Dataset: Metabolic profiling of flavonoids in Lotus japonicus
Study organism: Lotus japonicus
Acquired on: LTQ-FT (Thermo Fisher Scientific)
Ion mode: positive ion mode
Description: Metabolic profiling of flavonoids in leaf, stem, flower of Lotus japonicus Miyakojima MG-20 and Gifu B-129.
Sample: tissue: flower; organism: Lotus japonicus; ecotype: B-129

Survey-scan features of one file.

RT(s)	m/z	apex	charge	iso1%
1177	545.674	2.5e4	-	-
1177	299.071	1.8e4	-	-
1178	868.216	8.4e4	-	-
1178	550.677	3.0e4	-	-
1178	270.600	2.6e4	-	-
1178	269.347	1.9e4	-	-
1178	1101.655	1.9e4	-	-
1180	869.219	3.6e4	-	-
1180	563.182	1.8e4	-	-
1181	668.747	2.0e4	-	-
1181	260.107	1.6e4	-	-
1181	249.205	1.1e5	-	-
1181	400.649	4.4e4	-	-
1182	521.225	5.1e4	-	-
1182	537.248	4.7e4	-	-
1182	675.731	4.1e4	-	-
1182	270.600	3.5e4	-	-
1182	278.143	9.9e4	-	-
1182	283.098	4.4e4	-	-
1182	211.083	3.1e4	-	-
1182	269.347	2.6e4	-	-
1182	552.172	2.3e4	-	-
1184	376.034	1.1e5	-	-
1184	542.203	1.1e5	-	-
1184	557.174	6.0e4	-	-
1185	439.192	9.3e4	-	-
1185	667.744	6.8e4	2	74
1185	269.096	5.4e4	-	-
1185	547.181	3.7e4	-	-
1185	444.147	2.8e4	-	-
1185	797.798	2.1e4	-	-
1185	268.122	1.7e4	-	-
1186	273.089	1.6e4	-	-
1187	278.143	1.1e5	-	-
1187	797.296	2.9e4	-	-
1187	440.196	2.2e4	-	-
1187	676.233	2.2e4	-	-
1188	530.203	9.8e4	-	-
1189	420.622	3.4e4	-	-
1190	619.218	3.3e4	-	-
1190	270.600	3.2e4	-	-
1190	1118.722	2.8e4	-	-
1191	538.684	4.2e4	-	-
1191	269.347	2.9e4	-	-
1192	269.096	5.4e4	-	-
1192	539.696	2.6e4	-	-
1192	278.143	8.0e4	-	-
1192	283.098	4.3e4	-	-
1193	550.175	7.3e4	-	-
1193	530.704	4.7e4	-	-
1193	409.140	2.4e4	-	-
1194	270.600	3.3e4	-	-
1194	547.182	3.3e4	-	-
1194	421.621	3.2e4	-	-
1194	425.191	2.4e4	-	-
1195	300.067	1.6e4	-	-
1196	551.674	2.5e4	2	105
1196	417.127	2.9e4	-	-
1197	444.146	2.8e4	-	-
1197	545.674	2.7e4	-	-
1198	562.844	2.9e4	3	69
1198	278.143	5.7e4	-	-
1198	531.206	2.1e4	-	-
1198	797.297	1.9e4	-	-
1200	259.610	1.7e4	-	-
1200	400.650	7.9e4	-	-
1200	811.918	3.2e4	-	-
1201	380.032	1.9e4	-	-
1202	376.038	5.0e4	-	-
1204	266.232	2.5e4	-	-
1206	249.206	2.3e4	-	-
1208	266.232	1.8e4	-	-
1209	811.417	7.9e4	-	-
1210	1101.654	1.6e4	-	-
1213	249.206	2.9e4	-	-
1214	610.273	7.3e4	-	-
1220	1118.676	3.3e4	-	-
1220	609.268	1.8e4	-	-
1221	379.039	3.3e4	-	-
1221	250.208	2.9e4	-	-
1221	378.035	5.7e4	-	-
1222	266.232	2.1e4	-	-
1223	376.038	5.2e4	-	-
1224	298.068	1.1e5	-	-
1224	283.097	5.8e4	-	-
1224	261.116	1.9e4	-	-
1225	298.068	2.7e4	-	-
1225	1101.654	1.7e4	-	-
1225	1139.583	6.9e4	-	-
1225	550.847	4.0e4	-	-
1226	249.206	2.9e4	-	-
1227	540.608	7.3e4	-	-
1230	261.116	1.9e4	-	-
1230	298.069	2.0e4	-	-
1231	810.394	9.4e4	-	-
1231	379.041	4.8e4	-	-
1231	282.094	4.0e4	-	-
1233	376.038	6.1e4	-	-
1233	298.068	2.1e4	-	-
1234	249.206	2.8e4	-	-
1234	266.232	2.3e4	-	-
1235	282.095	3.3e4	-	-
1238	408.637	2.4e4	-	-
1239	378.035	4.8e4	-	-
1240	249.206	2.6e4	-	-
1240	611.289	2.3e4	-	-
1242	266.232	2.0e4	-	-
1243	378.035	4.7e4	-	-
1244	609.269	1.7e4	-	-
1246	266.232	2.2e4	-	-
1249	266.232	2.1e4	-	-
1251	249.206	2.9e4	-	-
1251	282.095	2.8e4	-	-
1251	298.068	1.7e4	-	-
1255	1139.650	1.1e5	-	-
1257	1101.655	1.7e4	-	-
1257	540.949	4.5e4	-	-
1259	266.232	2.3e4	-	-
1260	376.038	6.1e4	-	-
1260	365.105	2.0e4	-	-
1260	277.139	6.2e4	-	-
1261	1140.598	8.2e4	-	-
1262	377.041	4.4e4	-	-
1262	298.069	4.2e4	-	-
1262	249.206	3.3e4	-	-
1265	376.038	4.9e4	-	-
1266	282.095	2.7e4	-	-
1267	271.188	1.7e4	-	-
1269	277.139	6.4e4	-	-
1270	250.208	3.5e4	-	-
1271	595.144	7.5e4	1	35
1271	540.949	7.3e4	-	-
1272	376.038	5.3e4	-	-
1272	551.854	2.4e4	-	-
1273	249.206	3.1e4	-	-
1273	541.198	2.4e4	-	-
1277	1119.679	2.9e4	-	-
1279	810.396	8.8e4	-	-
1280	250.211	6.1e4	-	-
1280	439.192	1.8e4	-	-
1281	249.206	3.1e4	-	-
1284	266.232	2.1e4	-	-
1286	277.139	6.3e4	-	-
1286	249.206	2.6e4	-	-
1286	282.095	2.0e4	-	-
1287	250.128	1.8e4	-	-
1289	378.035	4.8e4	-	-
1289	365.106	3.3e4	-	-
1289	379.038	2.9e4	-	-
1291	810.394	6.9e4	-	-
1292	249.206	3.3e4	-	-
1295	266.232	2.5e4	-	-
1296	207.158	1.1e5	-	-
1296	611.285	2.6e4	-	-
1297	249.206	3.3e4	1	14
1299	271.188	1.8e4	-	-
1300	261.118	8.4e4	-	-
1300	1140.616	5.0e4	-	-
1301	1140.654	9.7e4	-	-
1301	298.070	5.8e4	-	-
1301	376.038	5.8e4	-	-
1301	266.232	2.3e4	-	-
1302	282.095	2.6e4	-	-
1305	249.206	3.0e4	-	-
1306	1125.641	1.1e5	-	-
1306	1141.657	3.3e4	-	-
1308	816.984	3.1e4	-	-
1311	377.039	6.4e4	-	-
1312	379.039	3.3e4	-	-
1312	282.095	2.8e4	-	-
1312	249.206	2.8e4	-	-
1313	540.945	2.7e4	-	-
1313	1119.725	7.9e4	1	37
1314	380.033	4.3e4	-	-
1314	298.068	4.3e4	-	-
1316	266.232	2.2e4	-	-
1317	376.038	6.0e4	-	-
1317	277.139	5.5e4	-	-
1317	550.848	1.7e4	-	-
1317	540.610	2.7e4	-	-
1319	378.035	5.0e4	-	-
1319	814.987	3.1e4	-	-
1319	610.272	7.8e4	-	-
1319	540.947	1.8e4	-	-
1321	266.232	2.3e4	-	-
1322	249.206	3.3e4	-	-
1323	277.139	6.1e4	-	-
1324	378.035	5.7e4	-	-
1326	249.206	3.0e4	-	-
1329	376.038	4.9e4	-	-
1329	380.032	1.9e4	-	-
1332	278.143	4.9e4	-	-
1334	282.095	2.2e4	-	-
1334	586.122	1.7e4	-	-
1335	378.035	5.3e4	-	-
1335	376.038	4.9e4	-	-
1335	249.206	2.9e4	-	-
1336	1222.784	2.8e4	1	72
1336	370.295	2.3e4	-	-
1337	266.232	2.1e4	-	-
1340	551.353	5.9e4	-	-
1340	365.106	2.9e4	-	-
1343	551.343	2.4e4	-	-
1344	278.142	3.3e4	-	-
1344	1126.636	2.9e4	-	-
1345	380.191	6.3e4	1	20
1345	378.035	4.9e4	-	-
1346	747.304	5.9e4	1	31
1346	401.121	3.2e4	-	-
1347	298.069	1.8e4	-	-
1347	385.147	5.4e4	1	25
1347	1101.655	1.7e4	-	-
1349	249.206	2.6e4	-	-
1349	391.282	1.8e4	-	-
1350	266.232	2.6e4	-	-
1351	282.094	1.7e4	-	-
1351	810.388	6.2e4	-	-
1352	1118.721	1.0e5	-	-
1352	378.035	5.1e4	-	-
1352	249.206	2.9e4	-	-
1353	266.232	1.8e4	-	-
1355	611.289	2.3e4	-	-
1356	541.215	4.9e4	2	49
1356	561.832	2.6e4	2	68
1356	757.218	2.0e4	-	-
1357	672.762	7.1e4	-	-
1357	419.649	6.9e4	-	-
1357	549.201	3.1e4	-	-
1357	282.095	2.8e4	-	-
1357	285.113	1.9e4	-	-
1359	280.158	4.6e4	-	-
1361	325.137	2.5e4	-	-
1361	684.767	2.0e4	-	-
1362	551.211	3.1e4	-	-
1363	414.137	5.4e4	-	-
1363	409.181	3.6e4	-	-
1363	665.297	3.3e4	-	-
1363	271.112	2.8e4	-	-
1364	561.205	4.7e4	-	-
1364	576.161	4.3e4	-	-
1364	262.126	2.8e4	-	-
1364	336.392	2.3e4	-	-
1364	304.640	1.6e4	-	-
1364	275.104	1.6e4	-	-
1365	420.150	2.5e4	-	-
1365	556.706	2.1e4	-	-
1365	430.111	1.7e4	-	-
1365	336.642	1.7e4	-	-
1365	272.616	4.0e4	-	-
1365	412.164	3.7e4	-	-
1365	555.706	2.8e4	-	-
1366	280.158	9.4e4	-	-
1366	325.137	3.7e4	-	-
1366	556.203	3.6e4	-	-
1366	282.094	3.1e4	-	-
1366	277.139	3.1e4	-	-
1367	262.127	3.0e4	-	-
1367	521.234	2.1e4	-	-
1368	554.206	1.0e5	1	56
1368	272.616	4.3e4	-	-
1368	441.208	4.0e4	-	-
1368	262.128	3.8e4	-	-
1368	543.727	2.7e4	-	-
1368	249.206	2.3e4	-	-
1369	411.662	5.2e4	-	-
1369	672.768	3.2e4	-	-
1369	684.767	2.5e4	2	62
1369	301.088	2.1e4	-	-
1369	595.145	2.0e4	-	-
1369	423.646	1.7e4	-	-
1369	336.643	1.7e4	-	-
1370	680.769	4.2e4	-	-
1370	664.795	3.5e4	-	-
1370	808.329	2.6e4	-	-
1371	302.082	5.3e4	-	-
1371	543.226	6.7e4	-	-
1371	534.736	5.8e4	-	-
1371	899.202	4.5e4	1	29
1371	271.112	2.9e4	-	-
1371	275.105	1.7e4	-	-
1372	551.213	3.5e4	-	-
1372	547.238	1.8e4	-	-
1373	554.708	5.1e4	-	-
1373	803.344	3.6e4	2	94
1373	555.706	3.4e4	1	43
1373	1101.654	2.1e4	-	-
1373	542.714	2.0e4	-	-
1374	277.139	3.4e4	-	-
1374	262.128	3.2e4	-	-
1374	681.271	2.8e4	2	67
1374	671.776	2.7e4	-	-
1375	561.832	2.6e4	-	-
1375	304.640	1.8e4	-	-
1375	378.035	5.0e4	-	-
1376	623.248	4.8e4	-	-
1376	441.208	3.6e4	-	-
1376	464.176	2.3e4	-	-
1376	446.163	1.7e4	-	-
1377	549.201	2.5e4	-	-
1378	707.284	2.2e4	-	-
1379	277.139	3.7e4	-	-
1379	262.128	2.8e4	-	-
1379	307.081	2.2e4	-	-
1380	260.113	5.9e4	-	-
1380	378.035	4.7e4	-	-
1380	562.843	1.7e4	-	-
1381	249.206	3.2e4	-	-
1382	543.215	4.5e4	-	-
1382	611.284	3.1e4	-	-
1383	550.848	1.7e4	-	-
1383	1140.608	3.9e4	-	-
1384	561.840	6.6e4	2	67
1384	282.095	2.6e4	-	-
1384	561.832	2.5e4	2	75
1384	266.232	2.3e4	-	-
1384	374.563	1.6e4	3	51
1385	277.139	3.7e4	-	-
1385	249.206	2.9e4	-	-
1385	380.032	4.5e4	-	-
1386	474.173	1.1e5	-	-
1387	475.176	4.5e4	-	-
1388	300.084	2.0e4	-	-
1389	266.232	2.3e4	-	-
1391	380.033	4.7e4	-	-
1391	789.208	4.1e4	1	34
1392	249.206	3.0e4	-	-
1392	262.128	1.7e4	-	-
1393	224.186	7.9e4	-	-
1393	277.139	4.0e4	-	-
1393	266.232	2.4e4	-	-
1395	260.113	6.4e4	1	10
1397	380.030	4.7e4	-	-
1399	377.039	3.4e4	-	-
1401	284.110	3.2e4	-	-
1402	277.139	3.8e4	-	-
1402	550.848	1.7e4	-	-
1406	300.084	3.2e4	-	-
1406	249.206	3.0e4	1	19
1406	266.232	2.6e4	-	-
1406	1101.655	2.1e4	-	-
1407	279.155	7.0e4	-	-
1407	416.153	3.2e4	-	-
1408	411.197	4.9e4	-	-
1409	780.326	1.8e4	1	42
1411	751.335	4.5e4	1	44
1411	403.136	2.8e4	-	-
1411	266.232	2.5e4	-	-
1412	1119.725	7.9e4	-	-
1412	382.207	6.4e4	1	19
1413	387.162	5.6e4	1	21
1413	277.139	3.2e4	-	-
1413	282.096	9.5e4	-	-
1415	409.243	4.2e4	1	27
1416	277.139	3.4e4	-	-
1416	1109.661	1.8e4	-	-
1418	249.206	3.2e4	-	-
1419	282.095	1.7e4	-	-
1420	266.232	2.7e4	-	-
1421	810.392	4.5e4	-	-
1422	379.039	2.0e4	-	-
1423	249.206	3.1e4	1	15
1423	380.032	1.8e4	-	-
1424	262.128	3.7e4	-	-
1426	332.134	2.5e4	-	-
1427	280.158	2.1e4	-	-
1427	277.139	3.1e4	-	-
1427	266.232	2.5e4	-	-
1428	1102.468	8.7e4	-	-
1429	249.206	3.1e4	-	-
1429	550.848	1.8e4	-	-
1429	570.326	4.2e4	-	-
1430	260.113	4.7e4	1	15
1430	816.984	3.3e4	-	-
1431	280.158	4.5e4	-	-
1432	376.038	5.9e4	-	-
1432	441.208	2.8e4	-	-
1432	818.936	2.4e4	-	-
1433	249.206	2.8e4	-	-
1434	266.232	2.6e4	-	-
1435	277.139	3.0e4	-	-
1436	595.144	2.8e4	1	39
1437	522.181	1.8e4	-	-
1439	305.141	3.4e4	-	-
1439	899.202	6.2e4	-	-
1439	279.155	4.1e4	-	-
1439	795.195	2.2e4	-	-
1440	810.396	5.2e4	-	-
1440	773.213	6.0e4	1	39
1441	377.043	3.7e4	-	-
1442	1139.599	6.0e4	-	-
1443	277.139	3.2e4	-	-
1443	900.206	3.0e4	-	-
1444	300.082	5.6e4	-	-
1445	376.038	5.9e4	-	-
1445	266.232	2.8e4	-	-
1446	271.188	1.7e4	-	-
1447	550.848	1.8e4	-	-
1448	1101.655	1.9e4	-	-
1449	279.155	3.4e4	-	-
1449	249.206	3.3e4	-	-
